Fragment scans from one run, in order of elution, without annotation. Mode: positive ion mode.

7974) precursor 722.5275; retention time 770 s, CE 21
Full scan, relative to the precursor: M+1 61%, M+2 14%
{"peakList": [[167.015,202],[219.170,217],[356.842,206],[369.353,1039],[495.267,737],[551.326,1953],[607.389,2384],[663.454,2575],[703.395,227],[722.527,9999]]}

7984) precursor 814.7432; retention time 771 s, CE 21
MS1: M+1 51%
{"peakList": [[129.056,1974],[174.065,1926],[174.197,1877],[184.074,5908],[202.090,3772],[233.009,1922],[240.884,1849],[335.105,2065],[629.549,3401],[814.749,9999]]}

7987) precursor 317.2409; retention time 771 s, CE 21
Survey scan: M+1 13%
{"peakList": [[66.045,1128],[102.128,9999],[121.081,1291],[204.827,1189]]}

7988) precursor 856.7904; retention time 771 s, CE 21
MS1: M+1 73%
{"peakList": [[102.128,9999],[177.894,402],[200.074,413],[225.807,462],[290.097,397],[493.707,476],[601.581,445],[856.798,556]]}

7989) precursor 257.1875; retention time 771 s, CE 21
{"peakList": [[57.972,120],[65.046,111],[74.019,104],[82.960,97],[108.885,98],[124.134,113],[142.963,119],[164.058,101],[167.869,101],[182.789,121],[195.013,319],[196.005,257],[257.187,9999]]}

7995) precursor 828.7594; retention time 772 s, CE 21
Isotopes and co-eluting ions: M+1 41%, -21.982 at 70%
{"peakList": [[87.868,9613],[106.054,9891],[413.496,9351],[564.893,9999],[747.940,9613]]}

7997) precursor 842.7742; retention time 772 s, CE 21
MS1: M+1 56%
{"peakList": [[88.112,5932],[101.980,932],[107.083,816],[122.121,871],[159.841,875],[274.771,846],[683.725,847],[693.727,961],[842.767,9999]]}

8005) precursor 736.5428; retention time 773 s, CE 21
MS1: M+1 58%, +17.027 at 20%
{"peakList": [[110.914,3803],[112.916,5117],[175.219,4323],[251.092,4423],[302.894,4152],[303.176,4089],[537.057,4350],[547.825,5214],[552.329,9335],[607.389,4375],[608.396,7695],[664.456,9999],[723.648,4377]]}

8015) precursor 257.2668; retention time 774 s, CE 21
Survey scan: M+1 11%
{"peakList": [[102.063,74],[195.012,248],[257.267,9999]]}

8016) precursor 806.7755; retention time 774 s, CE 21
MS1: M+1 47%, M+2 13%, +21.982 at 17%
{"peakList": [[102.128,9999],[127.985,497],[414.272,980],[497.876,558],[640.625,521]]}

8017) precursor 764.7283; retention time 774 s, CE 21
{"peakList": [[102.128,9999]]}

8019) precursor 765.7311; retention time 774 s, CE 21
{"peakList": [[102.128,9999],[103.131,1409]]}

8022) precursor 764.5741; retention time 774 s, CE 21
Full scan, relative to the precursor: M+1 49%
{"peakList": [[102.128,9999],[764.574,3537]]}

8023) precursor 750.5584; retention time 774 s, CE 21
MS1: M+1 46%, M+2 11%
{"peakList": [[88.112,9999],[750.559,5302]]}

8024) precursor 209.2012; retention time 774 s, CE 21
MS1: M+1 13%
{"peakList": [[149.023,430],[167.034,62],[209.201,9999]]}

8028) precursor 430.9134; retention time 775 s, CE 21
{"peakList": [[60.081,1055],[64.977,916],[98.984,422],[158.964,9999],[430.915,1907]]}

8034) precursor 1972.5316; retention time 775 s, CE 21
{"peakList": [[259.008,668],[310.798,536],[376.523,506],[376.677,482],[455.544,471],[462.311,596],[582.956,548],[674.126,540],[1103.971,539],[1221.830,681],[1746.264,615],[1972.531,9999]]}

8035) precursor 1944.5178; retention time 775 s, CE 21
{"peakList": [[158.472,312],[207.033,280],[221.084,1573],[225.043,1109],[239.095,923],[281.051,825],[283.959,285],[295.102,471],[299.061,1088],[341.018,613],[355.070,1944],[359.029,570],[360.028,316],[415.036,682],[429.089,752],[1488.938,292],[1493.330,290],[1944.522,9999]]}

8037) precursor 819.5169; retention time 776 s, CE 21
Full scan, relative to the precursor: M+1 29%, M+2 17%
{"peakList": [[156.175,9999],[183.073,9312]]}

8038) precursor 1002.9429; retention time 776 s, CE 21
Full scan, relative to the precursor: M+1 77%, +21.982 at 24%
{"peakList": [[153.128,1285],[157.047,1409],[176.808,1656],[185.892,1429],[217.218,1456],[322.734,1605],[462.356,1478],[501.465,1606],[511.752,1337],[1002.940,9999]]}

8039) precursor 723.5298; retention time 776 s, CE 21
{"peakList": [[76.884,368],[101.996,379],[134.108,412],[161.132,544],[166.855,418],[277.715,387],[282.233,397],[323.701,380],[369.352,4855],[370.355,4406],[551.328,786],[552.331,1199],[608.391,1952],[640.486,456],[664.459,2593],[671.493,456],[716.006,435],[723.530,9999]]}

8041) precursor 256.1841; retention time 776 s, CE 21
{"peakList": [[88.076,61],[125.107,84],[194.009,429],[256.184,9999]]}

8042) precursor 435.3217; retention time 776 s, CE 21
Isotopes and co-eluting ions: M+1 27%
{"peakList": [[51.033,3274],[85.024,3396],[86.907,3715],[108.058,3493],[111.119,3225],[435.327,9999]]}

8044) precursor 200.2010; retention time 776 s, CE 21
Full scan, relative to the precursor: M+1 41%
{"peakList": [[140.143,3723],[200.201,9999]]}

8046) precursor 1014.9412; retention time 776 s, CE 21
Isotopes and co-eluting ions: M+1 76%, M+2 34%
{"peakList": [[154.166,887],[182.879,1126],[794.248,1183],[820.027,1130],[1014.940,9999]]}

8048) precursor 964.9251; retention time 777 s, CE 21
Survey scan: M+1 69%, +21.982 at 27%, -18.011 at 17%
{"peakList": [[102.128,9999],[964.927,5468]]}

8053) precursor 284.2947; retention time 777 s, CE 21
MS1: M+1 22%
{"peakList": [[284.056,118],[284.295,9999]]}

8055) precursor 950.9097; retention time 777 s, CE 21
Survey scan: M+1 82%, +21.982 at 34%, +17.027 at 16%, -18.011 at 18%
{"peakList": [[159.169,561],[203.086,2827],[274.181,586],[338.682,634],[457.115,701],[543.209,655],[950.916,9999]]}

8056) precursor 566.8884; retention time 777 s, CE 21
{"peakList": [[63.950,1701],[104.141,1720],[121.100,1806],[158.964,6013],[203.085,9999],[217.057,1775],[281.295,2995],[282.279,4474],[283.283,3564],[299.306,3865],[300.310,4588],[309.327,2249],[310.311,3455],[310.331,2865],[311.313,3892],[327.338,2740],[328.340,4820],[430.914,2922]]}

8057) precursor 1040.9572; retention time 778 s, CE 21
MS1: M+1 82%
{"peakList": [[128.037,1380],[139.909,1235],[631.356,1617],[819.875,1484],[908.954,1525],[1040.960,9999]]}

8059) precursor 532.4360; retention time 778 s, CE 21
{"peakList": [[58.898,2871],[142.123,9999],[172.875,2922],[289.763,2671],[354.174,2800]]}

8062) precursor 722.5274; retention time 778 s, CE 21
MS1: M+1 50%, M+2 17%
{"peakList": [[129.107,253],[140.946,246],[224.177,254],[270.974,254],[363.722,230],[369.352,2763],[495.266,931],[551.329,2141],[607.391,3198],[663.454,3193],[664.451,381],[722.527,9999]]}

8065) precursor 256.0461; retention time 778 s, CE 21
{"peakList": [[88.076,846],[125.107,936],[194.009,6058],[256.046,9999]]}

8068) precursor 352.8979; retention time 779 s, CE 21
{"peakList": [[55.008,1334],[80.948,9999],[151.179,1523],[158.964,3205],[285.020,1496]]}

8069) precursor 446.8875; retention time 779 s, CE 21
{"peakList": [[100.042,3606],[149.024,6948],[174.938,9999],[207.213,4328],[251.987,3608]]}

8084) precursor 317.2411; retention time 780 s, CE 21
{"peakList": [[51.660,816],[55.476,845],[58.182,804],[63.770,871],[102.128,9999],[202.090,1429],[221.692,1066],[255.647,952]]}

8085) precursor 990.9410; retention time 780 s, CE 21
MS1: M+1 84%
{"peakList": [[159.898,294],[286.201,261],[332.800,326],[439.037,269],[471.267,304],[472.658,274],[990.942,9999]]}

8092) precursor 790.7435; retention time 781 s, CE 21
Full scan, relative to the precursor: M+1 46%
{"peakList": [[103.915,1102],[146.176,1008],[163.191,876],[169.148,1042],[286.224,967],[304.017,959],[430.724,1063],[515.237,1150],[605.550,9999],[790.741,6020]]}

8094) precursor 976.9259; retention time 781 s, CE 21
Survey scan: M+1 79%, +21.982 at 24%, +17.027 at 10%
{"peakList": [[123.883,363],[208.896,417],[215.029,404],[286.755,478],[727.332,410],[976.928,9999]]}

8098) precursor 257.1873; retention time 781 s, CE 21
{"peakList": [[125.107,119],[195.013,329],[227.082,93],[257.188,9999]]}

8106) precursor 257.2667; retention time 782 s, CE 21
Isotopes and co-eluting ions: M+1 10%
{"peakList": [[61.068,85],[104.019,88],[159.047,81],[195.012,247],[196.005,143],[239.777,85],[257.267,9999]]}

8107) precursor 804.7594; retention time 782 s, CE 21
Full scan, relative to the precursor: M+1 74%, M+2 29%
{"peakList": [[128.976,327],[133.086,443],[142.159,1763],[247.157,385],[301.141,853],[348.832,330],[413.266,9018],[414.269,9999],[415.272,662],[804.758,497]]}

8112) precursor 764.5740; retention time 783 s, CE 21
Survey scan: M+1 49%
{"peakList": [[102.128,9999],[764.574,3547]]}

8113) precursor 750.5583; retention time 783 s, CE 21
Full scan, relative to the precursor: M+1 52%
{"peakList": [[88.112,9999],[369.352,335],[370.355,471],[750.558,5663]]}

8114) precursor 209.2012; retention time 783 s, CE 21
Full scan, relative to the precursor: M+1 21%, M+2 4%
{"peakList": [[149.023,442],[167.034,63],[209.201,9999]]}

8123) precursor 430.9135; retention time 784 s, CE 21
{"peakList": [[60.081,548],[64.977,1058],[110.097,337],[137.145,325],[158.964,9999],[185.219,313],[294.937,439],[297.984,316],[430.915,1450]]}

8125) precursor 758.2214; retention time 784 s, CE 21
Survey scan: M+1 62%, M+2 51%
{"peakList": [[128.152,287],[149.045,782],[169.113,346],[184.073,973],[201.164,253],[221.084,797],[225.043,675],[239.095,323],[281.051,1512],[299.061,2871],[341.018,430],[355.070,1565],[359.028,1454],[415.036,1621],[429.089,1452],[503.107,1225],[709.064,294],[758.222,9999]]}

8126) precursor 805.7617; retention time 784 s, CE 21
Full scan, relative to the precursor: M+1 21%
{"peakList": [[102.086,1092],[142.159,2646],[158.928,1088],[248.913,1128],[376.159,1121],[413.267,4782],[414.269,9999],[415.273,5478],[689.730,1128],[805.764,1531]]}

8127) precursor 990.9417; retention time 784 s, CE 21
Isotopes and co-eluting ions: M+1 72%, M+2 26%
{"peakList": [[132.940,9994],[188.038,8354],[206.033,8417],[239.733,9999],[303.765,9970],[305.688,8603],[335.171,9511],[399.931,9740],[505.501,9999],[579.279,9052],[725.087,9140],[893.236,9604]]}

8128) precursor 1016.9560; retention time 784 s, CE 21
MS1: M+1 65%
{"peakList": [[139.915,310],[178.203,348],[225.044,487],[241.199,355],[274.007,312],[281.768,339],[299.062,385],[355.069,511],[429.092,345],[469.285,330],[578.942,368],[715.216,359],[960.954,392],[1016.958,9999]]}

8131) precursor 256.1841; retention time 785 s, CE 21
{"peakList": [[125.107,78],[194.009,434],[256.184,9999]]}

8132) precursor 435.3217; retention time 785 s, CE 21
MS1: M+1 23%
{"peakList": [[156.014,2279],[160.091,2218],[221.869,2307],[435.325,9999]]}

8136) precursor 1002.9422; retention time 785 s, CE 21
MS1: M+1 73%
{"peakList": [[125.906,8490],[154.039,9999],[155.162,8739],[170.117,9306],[288.936,9091],[756.713,8764],[858.926,9472]]}

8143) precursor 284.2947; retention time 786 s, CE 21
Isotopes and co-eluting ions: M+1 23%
{"peakList": [[88.076,56],[284.295,9999]]}

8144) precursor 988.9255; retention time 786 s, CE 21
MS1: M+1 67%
{"peakList": [[164.794,399],[224.778,309],[257.028,449],[305.844,408],[368.737,335],[396.454,312],[457.261,396],[551.407,399],[618.248,409],[988.931,9999]]}

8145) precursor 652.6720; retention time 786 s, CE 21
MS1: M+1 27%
{"peakList": [[85.996,598],[88.112,9999],[140.185,544],[158.964,848],[194.151,597],[223.864,645],[378.099,529],[388.256,625],[450.111,592],[525.713,666],[565.566,984],[652.669,3137]]}

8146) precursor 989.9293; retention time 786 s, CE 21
{"peakList": [[289.991,505],[591.221,535],[627.941,626],[989.932,9999]]}

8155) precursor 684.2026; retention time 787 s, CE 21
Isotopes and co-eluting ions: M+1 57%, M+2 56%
{"peakList": [[73.047,850],[79.878,367],[221.084,642],[225.043,630],[239.095,461],[276.334,355],[281.051,633],[285.010,395],[295.103,604],[341.018,1359],[355.070,2834],[359.029,2030],[367.738,388],[429.089,3120],[491.110,385],[532.894,386],[568.857,368],[684.202,9999]]}

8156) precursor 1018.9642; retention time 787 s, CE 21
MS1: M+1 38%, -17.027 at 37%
{"peakList": [[221.084,1824],[248.062,1247],[254.727,1493],[298.020,1518],[299.061,3142],[355.070,3318],[356.070,1601],[429.091,1544],[598.018,1560],[668.672,1446],[1018.961,9999]]}

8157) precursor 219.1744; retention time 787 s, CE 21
{"peakList": [[54.981,175],[117.098,199],[177.091,303],[219.174,9999]]}

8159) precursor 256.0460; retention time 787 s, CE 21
{"peakList": [[88.076,652],[125.107,1003],[194.009,5889],[256.046,9999]]}

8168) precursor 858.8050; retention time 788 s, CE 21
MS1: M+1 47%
{"peakList": [[102.128,9999],[107.133,572],[126.859,454],[139.043,509],[188.209,439],[189.201,552],[302.110,492],[415.004,434],[669.466,458],[858.809,967]]}

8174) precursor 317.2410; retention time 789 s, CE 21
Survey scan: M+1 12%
{"peakList": [[102.128,9999],[182.791,1044],[249.800,802],[268.908,839]]}

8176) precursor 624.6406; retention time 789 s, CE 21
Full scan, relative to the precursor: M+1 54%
{"peakList": [[80.948,974],[88.112,9999],[158.964,865],[221.084,906],[319.954,635],[537.533,991],[542.443,763],[565.564,1898],[607.215,712],[624.635,6752]]}

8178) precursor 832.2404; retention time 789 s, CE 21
{"peakList": [[106.071,583],[129.135,651],[131.054,598],[140.045,573],[149.045,943],[158.964,916],[171.131,602],[221.085,1081],[281.051,1069],[299.062,1424],[338.920,612],[355.069,4267],[359.029,1051],[415.036,1186],[793.481,765],[832.238,9999]]}

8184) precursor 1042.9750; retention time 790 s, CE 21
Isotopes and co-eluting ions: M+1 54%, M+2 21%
{"peakList": [[344.080,660],[428.490,676],[443.441,706],[783.981,719],[1042.970,9999]]}

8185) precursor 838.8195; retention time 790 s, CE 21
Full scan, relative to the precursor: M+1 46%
{"peakList": [[115.126,961],[158.964,3825],[196.866,907],[389.775,1038],[430.914,1127],[525.592,1057],[537.524,2156],[565.555,9999],[635.631,1040]]}

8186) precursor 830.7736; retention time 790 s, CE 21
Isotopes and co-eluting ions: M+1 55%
{"peakList": [[168.175,9999],[246.837,5400],[364.295,6529],[472.424,5726],[613.412,6397],[819.551,6546],[830.780,8347]]}

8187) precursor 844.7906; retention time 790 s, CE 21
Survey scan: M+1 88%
{"peakList": [[99.063,871],[136.102,881],[178.102,770],[193.931,812],[562.198,901],[778.255,934],[844.780,9999]]}

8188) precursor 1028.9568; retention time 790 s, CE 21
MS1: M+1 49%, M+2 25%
{"peakList": [[123.158,1091],[188.910,1117],[357.778,1111],[454.774,969],[485.776,1047],[607.111,1077],[1028.957,9999]]}

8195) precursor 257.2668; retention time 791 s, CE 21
{"peakList": [[110.060,92],[183.170,75],[194.009,112],[195.014,198],[257.267,9999]]}

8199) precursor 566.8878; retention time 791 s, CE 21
{"peakList": [[75.017,2804],[158.964,9999],[177.898,3107],[249.742,3583],[256.271,2721],[281.295,3553],[282.280,5828],[282.298,4514],[283.283,6190],[299.306,4455],[300.309,5337],[310.310,4428],[311.315,5003],[316.854,2875],[327.338,6159],[328.340,7303],[430.914,5343],[476.224,3240]]}

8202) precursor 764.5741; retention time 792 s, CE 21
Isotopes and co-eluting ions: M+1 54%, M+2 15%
{"peakList": [[102.128,9999],[764.574,3628]]}

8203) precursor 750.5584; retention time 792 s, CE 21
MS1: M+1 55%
{"peakList": [[88.112,9999],[750.558,5385]]}

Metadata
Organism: Homo sapiens; human cytomegalovirus
MS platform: Thermo Orbitrap Exploris 240
Preparation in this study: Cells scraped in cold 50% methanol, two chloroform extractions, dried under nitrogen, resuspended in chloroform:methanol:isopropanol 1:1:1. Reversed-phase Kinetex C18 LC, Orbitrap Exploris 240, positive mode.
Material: cultured primary fibroblast cells
Strain: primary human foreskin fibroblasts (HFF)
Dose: 100 ug/mL
Time: 72 hours post infection
Treatment: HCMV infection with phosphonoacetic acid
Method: positive mode, reversed phase C18
Data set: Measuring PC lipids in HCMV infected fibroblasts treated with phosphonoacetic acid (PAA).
